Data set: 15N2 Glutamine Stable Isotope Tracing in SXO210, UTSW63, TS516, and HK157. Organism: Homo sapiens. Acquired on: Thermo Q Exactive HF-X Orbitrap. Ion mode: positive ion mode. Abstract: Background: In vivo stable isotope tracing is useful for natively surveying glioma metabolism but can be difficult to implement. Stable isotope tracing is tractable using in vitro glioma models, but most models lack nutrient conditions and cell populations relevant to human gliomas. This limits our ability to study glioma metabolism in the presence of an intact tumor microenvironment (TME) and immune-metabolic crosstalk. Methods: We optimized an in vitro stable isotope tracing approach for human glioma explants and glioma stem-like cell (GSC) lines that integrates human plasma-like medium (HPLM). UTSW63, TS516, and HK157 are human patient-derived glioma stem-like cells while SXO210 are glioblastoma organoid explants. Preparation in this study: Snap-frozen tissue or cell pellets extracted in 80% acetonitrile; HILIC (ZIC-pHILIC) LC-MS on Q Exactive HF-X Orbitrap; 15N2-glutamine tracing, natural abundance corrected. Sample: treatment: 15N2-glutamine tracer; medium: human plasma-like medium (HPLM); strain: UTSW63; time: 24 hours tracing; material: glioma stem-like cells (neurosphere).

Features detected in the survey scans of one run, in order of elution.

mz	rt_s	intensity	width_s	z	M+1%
157.122	908	1.9e4	22	-	-
329.164	908	1.8e4	20	-	-
84.081	913	3.2e4	13	-	-
97.064	913	2.8e4	16	-	-
73.047	914	1.1e5	11	-	-
115.036	914	3.8e4	18	-	-
133.085	914	3.7e4	9	-	-
85.028	914	2.9e4	21	-	-
280.120	914	2.6e4	15	-	-
148.065	914	2.5e4	16	-	-
175.118	914	2.5e4	13	-	-
228.021	914	2.3e4	9	-	-
83.085	914	2.1e4	13	-	-
135.116	914	2.0e4	6	-	-
226.045	915	3.0e4	13	-	-
295.010	915	2.0e4	18	-	-
229.018	915	2.0e4	6	-	-
250.038	915	1.9e4	11	-	-
221.077	921	5.1e4	8	-	-
86.042	921	2.1e4	22	-	-
107.060	922	2.1e4	26	-	-
85.084	923	1.9e4	20	-	-
113.096	924	4.7e4	12	-	-
298.080	924	2.0e4	26	-	-
103.086	924	1.9e4	7	-	-
132.083	927	8.9e4	12	-	-
388.148	927	7.1e4	12	-	-
210.133	927	4.1e4	15	-	-
106.077	927	2.4e4	16	-	-
82.052	927	2.3e4	10	-	-
147.065	928	2.6e5	12	-	-
237.115	928	2.2e5	14	-	-
164.091	928	1.7e5	12	-	-
101.059	928	1.1e5	13	-	-
187.029	928	1.0e5	7	-	-
180.086	928	9.5e4	9	-	-
79.054	928	9.5e4	13	-	-
330.156	928	8.7e4	9	-	-
150.044	928	7.5e4	12	-	-
90.037	928	7.1e4	15	-	-
